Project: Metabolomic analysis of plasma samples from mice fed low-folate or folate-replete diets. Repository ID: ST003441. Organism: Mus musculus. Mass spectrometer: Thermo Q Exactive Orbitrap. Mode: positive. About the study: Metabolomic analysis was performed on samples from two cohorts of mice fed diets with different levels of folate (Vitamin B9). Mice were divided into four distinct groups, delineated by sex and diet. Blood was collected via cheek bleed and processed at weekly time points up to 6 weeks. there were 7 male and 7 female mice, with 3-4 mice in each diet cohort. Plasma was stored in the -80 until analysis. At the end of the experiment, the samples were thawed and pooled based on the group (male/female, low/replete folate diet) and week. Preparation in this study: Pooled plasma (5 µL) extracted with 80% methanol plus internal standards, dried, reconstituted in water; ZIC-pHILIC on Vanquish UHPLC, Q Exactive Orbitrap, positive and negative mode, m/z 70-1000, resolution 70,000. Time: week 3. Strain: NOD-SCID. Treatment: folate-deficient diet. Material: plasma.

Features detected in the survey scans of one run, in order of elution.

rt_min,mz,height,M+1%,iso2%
18.32,518.787,1.5e5,-,-
18.32,584.758,1.4e5,-,-
18.32,210.089,1.4e5,-,-
18.34,266.865,9.9e5,-,-
18.34,478.794,2.7e5,-,-
18.34,80.954,1.5e5,-,-
18.34,292.882,1.3e5,-,-
18.34,600.732,1.0e5,-,-
18.34,130.952,9.4e4,-,-
18.36,306.858,8.0e5,-,-
18.36,372.830,4.9e5,-,-
18.36,412.822,3.5e5,-,-
18.36,173.057,2.6e5,-,-
18.36,534.760,1.3e5,-,-
18.36,240.886,1.3e5,-,-
18.36,195.040,1.0e5,-,-
18.38,152.128,5.9e5,-,-
18.38,224.913,2.6e5,-,-
18.38,494.768,2.5e5,-,-
18.38,428.796,2.4e5,-,-
18.38,308.856,1.9e5,-,-
18.38,429.240,1.2e5,-,-
18.38,127.953,1.2e5,-,-
18.40,200.894,5.4e5,-,-
18.40,229.120,2.5e5,-,-
18.40,218.103,2.1e5,-,-
18.40,268.864,1.7e5,-,-
18.40,374.828,9.6e4,-,-
18.40,536.759,8.4e4,-,-
18.42,282.839,9.0e5,-,-
18.42,322.832,6.3e5,-,-
18.42,388.803,4.2e5,-,-
18.42,216.868,3.4e5,-,-
18.42,284.837,2.1e5,-,-
18.42,510.742,2.0e5,-,-
18.42,141.110,1.9e5,-,-
18.42,180.871,1.0e5,-,-
18.42,202.892,9.7e4,-,-
18.42,260.857,9.0e4,-,-
18.42,632.679,8.9e4,-,-
18.42,253.052,8.7e4,-,-
18.42,218.866,8.5e4,-,-
18.44,298.813,5.5e5,-,-
18.44,96.928,4.9e5,-,-
18.44,300.811,1.9e5,-,-
18.44,324.830,1.7e5,-,-
18.44,406.775,1.2e5,-,-
18.44,390.801,1.1e5,-,-
18.44,616.705,1.0e5,-,-
18.46,143.927,1.8e5,-,-
18.46,420.751,1.7e5,-,-
18.46,340.804,1.2e5,-,-
18.46,332.162,9.7e4,-,-
18.46,566.708,8.7e4,-,-
18.46,572.742,8.4e4,-,-
18.48,444.770,2.0e5,-,-
18.48,354.779,1.6e5,-,-
18.50,252.049,9.9e5,-,-
18.50,338.806,3.7e5,-,-
18.50,245.979,3.1e5,-,-
18.50,404.777,2.8e5,-,-
18.50,212.084,1.9e5,-,-
18.50,314.787,1.6e5,-,-
18.50,160.967,1.3e5,-,-
18.50,232.040,1.2e5,-,-
18.52,198.923,7.2e5,-,-
18.52,277.095,1.3e5,-,-
18.52,200.921,1.2e5,-,-
18.52,244.984,1.0e5,-,-
18.54,251.054,8.4e5,12,-
18.54,95.060,8.2e5,-,-
18.54,135.105,2.4e5,-,-
18.54,288.007,1.4e5,-,-
18.54,446.768,8.9e4,-,-
18.56,460.744,1.4e5,-,-
18.56,542.690,8.9e4,-,-
18.58,550.735,9.5e4,-,-
18.60,202.180,2.1e5,-,-
18.60,526.716,1.4e5,-,-
18.60,135.106,1.3e5,-,-
18.62,266.152,9.3e4,-,-
18.68,118.086,1.2e6,-,-
18.68,95.060,9.5e5,-,-
18.75,421.173,3.7e5,-,-
18.77,135.096,1.3e5,-,-
18.81,213.094,2.1e5,-,-
18.81,235.913,1.1e5,-,-
18.81,103.955,1.1e5,-,-
18.83,250.892,4.6e5,-,-
18.83,422.176,8.7e4,-,-
18.89,461.139,9.6e4,-,-
18.93,152.047,3.3e5,-,-
18.93,212.015,1.3e5,-,-
18.95,144.982,1.2e6,-,-
18.95,135.097,1.3e5,-,-
18.95,130.159,9.2e4,-,-
18.99,212.106,3.4e5,-,-
18.99,135.107,1.6e5,-,-
18.99,144.066,1.0e5,-,-
18.99,138.055,8.8e4,-,-
19.03,144.982,1.2e6,-,-
19.03,154.044,1.1e5,-,-
19.05,181.939,1.0e5,-,-
19.05,212.079,8.6e4,-,-
19.07,175.119,3.9e5,-,-
19.07,228.196,2.6e5,16,-
19.07,209.069,1.4e5,-,-
19.07,185.127,9.1e4,-,-
19.09,212.176,1.5e5,-,-
19.17,144.982,1.2e6,-,-
19.17,213.095,2.2e5,-,-
19.17,296.051,8.8e4,-,-
19.19,276.196,3.6e5,-,-
19.19,234.918,3.5e5,-,-
19.23,434.334,8.4e4,-,-
19.25,239.139,5.1e5,-,-
19.25,212.081,1.2e5,-,-
19.27,101.060,7.1e5,-,-
19.27,212.085,3.7e5,-,-
19.27,212.087,3.0e5,-,-
19.27,135.096,1.9e5,-,-
19.27,135.097,1.4e5,-,-
19.27,166.975,1.0e5,-,-
19.29,95.060,1.0e6,-,-
19.29,208.191,1.5e5,-,-
19.31,193.134,1.4e5,-,-
19.31,74.060,1.1e5,-,-
19.31,199.169,9.8e4,-,-
19.31,119.090,9.8e4,-,-
19.31,164.930,9.6e4,-,-
19.33,212.033,1.8e5,-,-
19.35,139.050,1.2e5,-,-
19.37,95.060,9.8e5,-,-
19.39,144.982,1.1e6,-,-
19.39,383.217,3.0e5,-,-
19.39,194.118,2.3e5,-,-
19.41,203.223,1.4e5,-,-
19.41,217.107,1.1e5,-,-
19.45,109.101,1.9e5,-,-
19.45,190.050,8.5e4,-,-
19.47,74.096,1.2e5,-,-
19.49,173.117,1.0e5,-,-
19.51,95.060,9.6e5,-,-
19.51,155.107,2.9e5,-,-
19.51,202.922,1.5e5,-,-
19.53,365.207,1.9e5,-,-
19.61,102.055,8.7e5,-,-
19.61,212.016,1.2e5,-,-
19.63,374.903,3.7e5,-,-
19.63,212.178,1.6e5,-,-
19.63,151.112,9.4e4,-,-
19.65,405.199,3.6e5,21,-
19.65,257.149,1.5e5,-,-
19.65,125.107,1.1e5,-,-
19.65,174.001,9.4e4,-,-
19.67,198.001,1.7e5,-,-
19.67,268.893,1.0e5,-,-
19.73,212.013,1.6e5,-,-
19.76,400.244,1.6e5,-,-
19.76,375.937,1.3e5,-,-
19.76,126.055,9.2e4,-,-
19.76,128.082,8.4e4,-,-
19.78,95.060,1.0e6,-,-
19.78,102.055,7.7e5,-,-
19.78,126.103,2.1e5,-,-
19.78,165.088,1.1e5,-,-
19.78,274.932,9.6e4,-,-
19.80,297.960,1.4e5,-,-
19.80,202.069,8.7e4,-,-
19.82,313.175,1.3e5,-,-
19.82,233.915,1.3e5,-,-
19.84,144.982,1.1e6,-,-
19.84,172.133,8.4e5,12,-
19.84,102.055,7.8e5,-,-
19.84,156.077,3.1e5,-,-
19.84,162.929,9.2e4,-,-
19.86,95.060,9.7e5,-,-
19.86,152.128,7.7e5,-,-
19.86,112.087,7.0e5,6,-
19.86,214.099,3.8e5,-,-
19.86,329.005,2.6e5,-,-
19.86,215.094,1.7e5,-,-
19.86,74.068,1.7e5,-,-
19.86,256.984,9.1e4,-,-
19.86,208.155,9.1e4,-,-
19.86,226.180,8.9e4,-,-
19.88,212.175,1.4e5,-,-
19.88,205.086,1.2e5,-,-
19.88,123.964,9.0e4,-,-
19.90,186.944,1.7e5,-,-
19.90,257.968,8.7e4,-,-
19.92,101.060,6.6e5,-,-
19.92,194.085,4.3e5,-,-
19.92,233.968,1.7e5,-,-
19.92,438.841,1.5e5,-,-
19.92,119.040,1.1e5,-,-
19.92,175.090,8.8e4,-,-
19.92,240.142,8.5e4,-,-
19.94,114.091,1.0e6,8,-
19.94,235.080,5.5e5,12,-
19.94,236.073,3.5e5,-,-
19.94,143.040,2.9e5,-,-
19.94,351.937,2.2e5,-,-
19.94,452.880,1.5e5,-,-
19.94,212.109,1.5e5,-,-
19.94,219.174,1.1e5,-,-
19.94,149.060,1.1e5,-,-
19.94,97.991,1.0e5,-,-
19.94,331.002,8.5e4,-,-
19.96,104.071,3.5e5,-,-
19.96,311.945,1.3e5,-,-
19.96,261.121,1.1e5,-,-
19.98,123.040,2.3e5,-,-
19.98,352.921,1.5e5,-,-
19.98,197.017,1.2e5,-,-
19.98,378.900,1.2e5,-,-
27.15,1089.530,9.3e4,-,-
27.44,1097.650,1.1e5,-,-
27.46,1091.785,3.3e5,-,-
27.47,1089.156,1.8e5,178,-
27.47,1091.659,3.5e5,14,-
27.47,1090.034,1.5e5,-,-
27.47,1093.409,9.1e4,-,-
27.48,1089.532,3.4e5,-,-
27.48,1091.535,2.8e5,92,-
27.48,1091.410,2.5e5,92,-
27.48,1089.907,1.8e5,-,-
27.48,1089.406,3.8e5,-,-
27.48,1089.281,3.3e5,67,-
27.48,1092.158,1.9e5,-,-
27.48,1097.275,1.0e5,-,-
27.50,1097.525,9.8e4,-,-
27.51,1036.790,9.5e4,-,-
27.52,1092.283,1.2e5,-,-
27.52,1097.415,1.0e5,-,-
27.53,1086.335,8.5e4,-,-
27.54,1061.054,8.8e4,-,-
27.55,1091.285,1.4e5,-,-
27.55,1089.028,1.1e5,-,-
27.55,1091.157,8.6e4,-,-
27.56,1092.407,1.5e5,-,-
27.56,1097.535,8.9e4,-,-
27.57,1095.026,1.3e5,-,-
27.57,1012.066,1.3e5,-,-
27.57,1023.517,1.0e5,-,-
27.57,1097.402,9.8e4,-,-
27.57,1094.655,9.3e4,66,-
27.57,1092.653,8.7e4,-,-
27.58,1092.033,2.0e5,-,-
27.58,1092.529,9.1e4,-,-
27.59,1008.428,1.7e5,-,-
27.59,1042.016,1.1e5,-,-
27.59,1093.782,1.3e5,-,-
27.59,1075.679,9.0e4,-,-
27.60,1047.198,1.0e5,-,-
27.60,1057.036,9.1e4,-,-
27.61,1083.692,8.7e4,-,-
27.63,1090.269,9.7e4,-,-
27.74,1092.157,8.6e4,-,-
